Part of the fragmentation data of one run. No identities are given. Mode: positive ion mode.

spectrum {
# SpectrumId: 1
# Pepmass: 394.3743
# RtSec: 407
m/z | RelativeIntensity
--- | ---
195.1224 | 100
377.3266 | 61
133.0848 | 15
177.1137 | 14
196.1256 | 14
378.3286 | 13
183.2083 | 5
151.0982 | 5
379.3273 | 5
152.1076 | 4
376.2926 | 4
150.0280 | 4
303.1191 | 4
89.0599 | 4
280.1315 | 4
310.1515 | 4
373.2097 | 3
392.2395 | 3
115.0550 | 3
107.0714 | 3
108.9537 | 3
147.1176 | 3
187.1494 | 3
197.1219 | 3
221.1247 | 3
238.1899 | 3
257.1377 | 3
107.0858 | 3
}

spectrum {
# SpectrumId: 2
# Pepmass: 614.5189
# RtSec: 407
m/z | RelativeIntensity
--- | ---
597.4558 | 100
598.4647 | 55
415.2567 | 29
133.0862 | 27
141.1153 | 22
265.1641 | 20
315.2883 | 13
327.1990 | 13
599.4694 | 13
397.2362 | 12
612.4692 | 12
183.2074 | 11
612.4223 | 10
201.0915 | 10
173.1557 | 10
177.1119 | 9
309.2977 | 9
343.7050 | 9
379.3494 | 9
299.2340 | 8
309.1859 | 8
584.3815 | 8
134.0936 | 8
175.0957 | 8
511.4104 | 8
116.0809 | 8
142.0521 | 8
161.1260 | 8
}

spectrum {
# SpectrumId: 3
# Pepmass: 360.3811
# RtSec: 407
m/z | RelativeIntensity
--- | ---
163.0746 | 100
105.0325 | 44
91.0542 | 24
268.2982 | 16
303.1814 | 12
341.2097 | 12
245.1594 | 10
343.2247 | 10
147.1152 | 9
177.0943 | 9
208.1786 | 9
237.1172 | 9
164.0780 | 8
}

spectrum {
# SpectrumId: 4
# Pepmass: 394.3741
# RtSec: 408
m/z | RelativeIntensity
--- | ---
195.1221 | 100
377.3265 | 74
133.0859 | 21
378.3298 | 15
177.1133 | 8
196.1250 | 7
149.0216 | 6
183.2104 | 6
151.0975 | 5
107.0693 | 5
157.1035 | 3
229.1340 | 3
159.9672 | 3
261.2154 | 3
319.6630 | 3
333.3043 | 3
375.3368 | 3
114.1378 | 3
127.1470 | 3
133.0390 | 3
135.1143 | 3
213.1680 | 3
235.2077 | 3
271.2581 | 3
137.1266 | 2
196.9043 | 2
197.1236 | 2
220.0647 | 2
}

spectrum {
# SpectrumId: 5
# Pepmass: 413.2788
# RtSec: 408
m/z | RelativeIntensity
--- | ---
151.0968 | 100
333.2986 | 56
133.0857 | 35
334.3062 | 27
335.2984 | 13
152.0977 | 12
183.2104 | 7
106.0719 | 7
115.0849 | 7
167.1806 | 7
397.3592 | 7
141.1649 | 7
289.2050 | 7
410.3921 | 7
153.1097 | 6
260.1465 | 6
272.2777 | 6
278.2911 | 6
394.3490 | 6
113.1332 | 6
179.1055 | 6
411.7062 | 6
386.7581 | 6
396.2899 | 6
}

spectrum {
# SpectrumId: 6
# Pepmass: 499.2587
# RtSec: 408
m/z | RelativeIntensity
--- | ---
177.0912 | 100
105.0337 | 21
377.1950 | 19
178.0932 | 15
106.0364 | 8
378.1992 | 6
421.3584 | 5
435.2287 | 4
433.2003 | 4
117.0899 | 4
171.1056 | 3
456.2095 | 3
123.0411 | 3
179.0945 | 3
239.1606 | 3
265.0597 | 3
479.3291 | 3
486.1829 | 3
275.1921 | 3
497.3036 | 3
332.1782 | 3
414.8061 | 3
456.2769 | 3
474.1590 | 3
183.1054 | 3
373.2444 | 3
456.3162 | 3
462.3241 | 3
}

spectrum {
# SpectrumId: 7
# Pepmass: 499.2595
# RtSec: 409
m/z | RelativeIntensity
--- | ---
177.0907 | 100
105.0331 | 24
377.1962 | 12
178.0936 | 9
446.3334 | 7
497.3636 | 6
475.1855 | 5
107.0858 | 5
195.0701 | 4
106.0411 | 4
256.1535 | 4
167.0906 | 4
179.1035 | 4
263.1308 | 4
360.7968 | 4
417.3261 | 4
493.8803 | 4
194.2019 | 3
277.0023 | 3
457.2126 | 3
260.1112 | 3
382.8113 | 3
387.7127 | 3
102.0643 | 3
147.0646 | 3
164.1151 | 3
220.9296 | 3
221.1347 | 3
}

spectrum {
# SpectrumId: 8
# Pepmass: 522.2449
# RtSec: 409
m/z | RelativeIntensity
--- | ---
509.4019 | 100
105.0318 | 57
327.1996 | 43
499.1832 | 28
210.0993 | 27
221.1424 | 26
443.3333 | 25
519.8368 | 24
255.2280 | 22
283.1659 | 22
498.4861 | 22
509.7752 | 22
123.0389 | 21
417.2107 | 21
516.4044 | 21
177.0902 | 20
265.1535 | 20
404.8328 | 20
163.0395 | 19
247.0339 | 19
269.1277 | 19
303.7564 | 19
324.3632 | 19
449.2470 | 19
117.0920 | 18
218.0284 | 18
368.3898 | 18
494.3001 | 18
}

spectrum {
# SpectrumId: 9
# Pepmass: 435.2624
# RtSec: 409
m/z | RelativeIntensity
--- | ---
421.3525 | 100
239.1499 | 72
355.2844 | 51
133.0839 | 24
356.2792 | 11
177.1147 | 11
240.1495 | 11
183.2121 | 11
271.2617 | 8
401.0415 | 8
151.0952 | 8
365.1990 | 8
157.1558 | 8
175.1393 | 8
263.2469 | 7
272.2055 | 7
415.3205 | 7
422.3557 | 7
433.2028 | 7
107.0899 | 7
174.1330 | 7
253.1680 | 7
420.6982 | 7
221.1352 | 6
263.1856 | 6
279.1641 | 6
369.3062 | 6
371.3416 | 6
}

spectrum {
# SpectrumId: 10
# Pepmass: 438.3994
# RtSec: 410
m/z | RelativeIntensity
--- | ---
239.1497 | 100
421.3522 | 87
422.3560 | 28
177.1129 | 17
133.0871 | 16
240.1542 | 11
195.1233 | 11
183.2116 | 9
355.2830 | 7
227.1010 | 6
255.2309 | 6
221.1338 | 5
423.3611 | 5
340.2198 | 5
135.0901 | 4
164.1253 | 4
273.2496 | 4
127.1468 | 4
247.1745 | 4
418.3262 | 4
113.1335 | 3
117.0905 | 3
171.1082 | 3
178.1185 | 3
311.1958 | 3
391.3265 | 3
421.8350 | 3
139.0751 | 3
}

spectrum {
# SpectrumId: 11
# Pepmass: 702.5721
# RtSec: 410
m/z | RelativeIntensity
--- | ---
685.5123 | 100
503.3096 | 50
686.5153 | 40
315.2900 | 36
694.9510 | 32
133.0845 | 29
177.1086 | 29
283.2710 | 26
363.1972 | 23
397.2353 | 22
698.4416 | 19
175.0998 | 18
309.1894 | 17
694.1398 | 17
524.3591 | 16
572.1997 | 16
632.5308 | 16
695.9590 | 16
699.4561 | 16
590.0087 | 15
697.4279 | 15
135.0960 | 14
361.1879 | 14
382.2059 | 14
393.2221 | 14
404.3289 | 14
696.9607 | 14
221.1416 | 13
}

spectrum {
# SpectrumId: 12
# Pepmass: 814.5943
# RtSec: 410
m/z | RelativeIntensity
--- | ---
255.2311 | 100
283.2624 | 29
806.0316 | 24
808.0107 | 19
309.2774 | 19
805.5220 | 18
310.2741 | 17
797.5219 | 15
473.2805 | 14
797.5659 | 14
810.5562 | 14
95.0876 | 13
256.2324 | 12
211.1582 | 11
808.5161 | 11
798.5239 | 11
177.1139 | 10
598.0427 | 10
796.5001 | 10
807.9764 | 10
353.2431 | 10
750.5993 | 10
785.9703 | 10
811.4869 | 10
101.0605 | 10
341.1996 | 10
799.5275 | 10
189.0527 | 9
}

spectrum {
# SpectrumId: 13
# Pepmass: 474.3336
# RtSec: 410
m/z | RelativeIntensity
--- | ---
377.3268 | 100
378.3305 | 27
195.1238 | 23
394.3524 | 15
177.1113 | 9
456.3681 | 9
210.1165 | 7
134.0929 | 6
395.3739 | 6
471.8369 | 6
128.0598 | 6
373.2119 | 6
128.1476 | 6
309.1335 | 6
317.7783 | 6
379.3295 | 6
464.3139 | 6
133.0770 | 5
315.1681 | 5
315.2845 | 5
369.1610 | 5
373.7131 | 5
105.0688 | 5
183.2157 | 5
192.9433 | 5
457.2892 | 5
133.1032 | 5
209.0947 | 5
}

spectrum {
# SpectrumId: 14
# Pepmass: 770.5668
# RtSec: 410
m/z | RelativeIntensity
--- | ---
255.2305 | 100
753.4955 | 23
283.2624 | 20
256.2333 | 13
133.0872 | 12
284.2576 | 11
522.2397 | 11
550.2570 | 11
767.4927 | 11
382.2056 | 11
509.2260 | 9
754.5002 | 9
655.7409 | 8
665.0754 | 8
425.2163 | 8
111.0430 | 7
761.4559 | 7
95.0867 | 7
97.0596 | 7
247.2495 | 7
295.0667 | 7
586.3490 | 7
752.4797 | 7
752.9839 | 7
755.4949 | 7
99.0441 | 7
125.0628 | 7
173.0930 | 7
}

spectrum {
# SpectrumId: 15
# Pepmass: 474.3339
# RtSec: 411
m/z | RelativeIntensity
--- | ---
377.3256 | 100
195.1234 | 31
378.3261 | 21
379.3309 | 12
188.1035 | 10
394.3602 | 7
277.1474 | 7
117.0926 | 6
147.0477 | 6
261.1254 | 6
136.9224 | 5
315.2951 | 5
156.0859 | 5
454.1738 | 5
155.0964 | 5
188.1408 | 5
275.0898 | 5
275.1558 | 5
276.1659 | 5
402.1929 | 5
196.1280 | 5
232.1291 | 5
413.3779 | 5
124.9894 | 4
132.9588 | 4
184.2128 | 4
184.9150 | 4
249.2575 | 4
}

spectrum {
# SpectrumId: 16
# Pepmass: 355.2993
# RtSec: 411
m/z | RelativeIntensity
--- | ---
353.1769 | 100
197.2268 | 42
352.3953 | 40
106.0493 | 38
139.0892 | 37
283.2113 | 35
334.2068 | 35
115.0842 | 34
167.1446 | 32
353.2575 | 32
137.1335 | 31
145.1109 | 31
258.1717 | 31
337.2805 | 31
211.1813 | 29
263.2437 | 29
314.2686 | 29
314.2968 | 29
331.3100 | 29
}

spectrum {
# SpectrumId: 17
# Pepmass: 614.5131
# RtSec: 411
m/z | RelativeIntensity
--- | ---
597.4568 | 100
415.2545 | 78
177.1119 | 54
598.4634 | 39
133.0844 | 28
141.1133 | 21
599.4575 | 19
265.1643 | 18
184.2145 | 17
309.1936 | 17
309.2809 | 15
416.2608 | 14
283.2632 | 14
315.2885 | 13
517.4376 | 13
265.2474 | 12
221.1426 | 11
134.0891 | 10
135.0693 | 9
142.1208 | 9
239.2356 | 9
611.4262 | 9
121.0665 | 9
219.1230 | 9
598.1496 | 9
316.2993 | 8
577.3093 | 8
597.3562 | 8
}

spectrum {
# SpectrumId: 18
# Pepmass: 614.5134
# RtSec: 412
m/z | RelativeIntensity
--- | ---
597.4573 | 100
598.4595 | 42
415.2549 | 38
177.1124 | 29
133.0844 | 22
416.2552 | 19
315.2887 | 18
141.1131 | 17
599.4576 | 14
221.1384 | 11
309.2764 | 11
371.2227 | 10
354.2188 | 10
597.3560 | 9
600.4667 | 9
265.1604 | 9
271.2694 | 8
465.3753 | 8
495.3304 | 8
168.1046 | 8
109.1031 | 7
141.1672 | 7
217.1954 | 7
517.4216 | 7
135.0900 | 6
239.1509 | 6
284.1857 | 6
431.1691 | 6
}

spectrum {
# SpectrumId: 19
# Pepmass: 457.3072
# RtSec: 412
m/z | RelativeIntensity
--- | ---
377.3262 | 100
195.1201 | 26
378.3295 | 22
438.3618 | 17
407.3246 | 13
455.3501 | 11
287.1948 | 10
189.1292 | 8
116.1109 | 8
239.1512 | 8
269.1792 | 8
155.1434 | 7
327.1927 | 7
98.0946 | 7
141.0940 | 7
234.1599 | 7
261.1317 | 7
357.0871 | 7
449.8622 | 7
116.0830 | 7
235.1100 | 7
354.9451 | 7
133.0894 | 6
196.1210 | 6
255.1743 | 6
408.2319 | 6
414.3810 | 6
258.2481 | 6
}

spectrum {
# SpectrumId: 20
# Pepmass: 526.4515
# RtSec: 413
m/z | RelativeIntensity
--- | ---
509.4053 | 100
327.2003 | 50
510.4066 | 35
133.0860 | 15
221.1403 | 12
177.1109 | 10
328.2048 | 9
271.2665 | 8
134.0905 | 7
239.1399 | 7
511.4068 | 6
183.2140 | 6
178.1156 | 6
283.1756 | 6
421.3630 | 5
524.4259 | 5
135.1031 | 5
315.2893 | 5
511.2124 | 5
231.0791 | 4
217.1602 | 4
524.9079 | 4
181.1922 | 4
199.1424 | 4
331.1678 | 4
232.1562 | 3
501.3486 | 3
511.3293 | 3
}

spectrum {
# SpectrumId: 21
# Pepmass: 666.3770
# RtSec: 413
m/z | RelativeIntensity
--- | ---
493.2613 | 100
664.4575 | 94
135.0795 | 87
625.3167 | 69
283.2631 | 50
663.4600 | 48
209.1184 | 46
419.2282 | 44
326.2375 | 42
309.2805 | 37
284.2595 | 34
325.1868 | 32
626.3192 | 31
207.1014 | 30
403.2143 | 28
173.0960 | 27
457.2310 | 27
664.3992 | 27
135.1201 | 26
573.3464 | 26
468.0141 | 25
594.5084 | 25
142.0995 | 24
173.0773 | 24
107.0482 | 23
531.2745 | 23
626.4154 | 23
642.4146 | 23
}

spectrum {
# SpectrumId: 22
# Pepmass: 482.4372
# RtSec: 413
m/z | RelativeIntensity
--- | ---
283.1745 | 100
465.3769 | 81
133.0861 | 34
466.3787 | 21
399.3084 | 16
177.1120 | 16
284.1791 | 15
183.2098 | 15
221.1360 | 12
401.3102 | 11
400.3106 | 11
255.2252 | 8
239.1468 | 7
171.1342 | 6
313.1700 | 6
171.1030 | 5
377.3230 | 5
448.3793 | 5
184.2155 | 5
228.2410 | 5
375.8762 | 5
438.8238 | 5
96.9656 | 5
285.1854 | 5
291.2700 | 5
433.2028 | 5
440.7333 | 5
467.3824 | 5
}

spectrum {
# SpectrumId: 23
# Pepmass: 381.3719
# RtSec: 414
m/z | RelativeIntensity
--- | ---
145.1020 | 100
117.0689 | 98
281.2455 | 67
159.1182 | 62
261.2587 | 62
287.2844 | 54
361.2395 | 48
145.0463 | 46
157.1063 | 46
267.2458 | 46
93.0686 | 44
105.0750 | 44
241.2044 | 44
91.0542 | 42
124.0975 | 42
131.0835 | 42
99.0797 | 40
199.1425 | 40
253.2092 | 40
271.1995 | 40
365.7122 | 40
107.0796 | 38
119.0883 | 38
147.1201 | 38
153.1417 | 38
166.1770 | 38
173.1506 | 38
211.1871 | 38
}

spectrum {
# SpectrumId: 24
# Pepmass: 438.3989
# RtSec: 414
m/z | RelativeIntensity
--- | ---
239.1484 | 100
421.3526 | 96
177.1109 | 42
133.0874 | 36
422.3561 | 28
240.1505 | 16
221.1379 | 9
227.2349 | 9
195.1230 | 8
152.0978 | 7
351.8731 | 7
134.0908 | 7
417.3164 | 7
422.0083 | 7
380.2290 | 6
423.3564 | 6
436.3701 | 6
141.1673 | 6
183.2080 | 6
223.1486 | 6
315.3001 | 6
421.8204 | 6
231.1366 | 6
241.1571 | 6
317.1761 | 5
397.1730 | 5
401.2646 | 5
395.1852 | 4
}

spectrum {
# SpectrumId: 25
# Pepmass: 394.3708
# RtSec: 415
m/z | RelativeIntensity
--- | ---
195.1228 | 100
377.3242 | 60
133.0847 | 21
177.1096 | 18
183.2114 | 14
378.3303 | 13
196.1267 | 9
353.1708 | 8
296.1857 | 7
312.1822 | 6
231.1397 | 6
349.2822 | 6
150.9744 | 6
178.1145 | 6
129.0723 | 5
169.9192 | 5
381.2493 | 5
261.0002 | 5
121.1015 | 5
175.1055 | 5
241.2127 | 5
354.1742 | 5
107.0663 | 4
272.2785 | 4
149.0259 | 3
151.0959 | 3
}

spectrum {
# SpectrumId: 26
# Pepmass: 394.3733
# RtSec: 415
m/z | RelativeIntensity
--- | ---
195.1233 | 100
377.3257 | 82
133.0855 | 28
378.3279 | 25
196.1278 | 19
353.1710 | 13
184.2155 | 9
107.0734 | 8
151.0943 | 7
217.1984 | 7
265.1244 | 7
376.2772 | 7
299.2685 | 7
127.1458 | 6
150.0354 | 6
227.2389 | 6
253.1843 | 6
237.1387 | 6
317.0946 | 6
201.1197 | 5
142.9350 | 5
349.2042 | 5
349.2785 | 5
134.0891 | 5
183.2090 | 5
280.2547 | 5
289.2794 | 5
113.1309 | 5
}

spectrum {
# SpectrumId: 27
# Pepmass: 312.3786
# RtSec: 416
m/z | RelativeIntensity
--- | ---
149.0585 | 100
294.6775 | 64
310.1375 | 54
167.0675 | 51
227.0262 | 51
278.2513 | 51
105.0342 | 46
227.2397 | 38
}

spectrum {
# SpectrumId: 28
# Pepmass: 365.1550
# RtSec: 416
m/z | RelativeIntensity
--- | ---
243.0987 | 100
325.1964 | 92
345.2808 | 59
331.2005 | 56
165.0921 | 54
105.0709 | 51
229.1430 | 51
363.2849 | 33
}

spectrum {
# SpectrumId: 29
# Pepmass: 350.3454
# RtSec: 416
m/z | RelativeIntensity
--- | ---
151.0963 | 100
333.2986 | 23
133.0865 | 17
152.1009 | 14
183.2126 | 12
113.1311 | 12
217.1838 | 9
119.0820 | 7
334.3009 | 5
95.0862 | 5
116.0617 | 5
153.0989 | 5
107.0735 | 5
195.0091 | 4
198.0582 | 4
282.1818 | 4
348.2842 | 4
127.1100 | 4
127.1480 | 4
135.0901 | 4
217.0491 | 4
331.2600 | 4
335.2890 | 4
}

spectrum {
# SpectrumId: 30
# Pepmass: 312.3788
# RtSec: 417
m/z | RelativeIntensity
--- | ---
149.0241 | 100
149.0595 | 93
153.1638 | 91
105.0335 | 88
161.0932 | 69
138.1342 | 57
205.1520 | 57
287.6856 | 55
95.0876 | 50
161.1286 | 50
}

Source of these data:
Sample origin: Homo sapiens
MS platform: maXis
Sample: material: skin swab
Title: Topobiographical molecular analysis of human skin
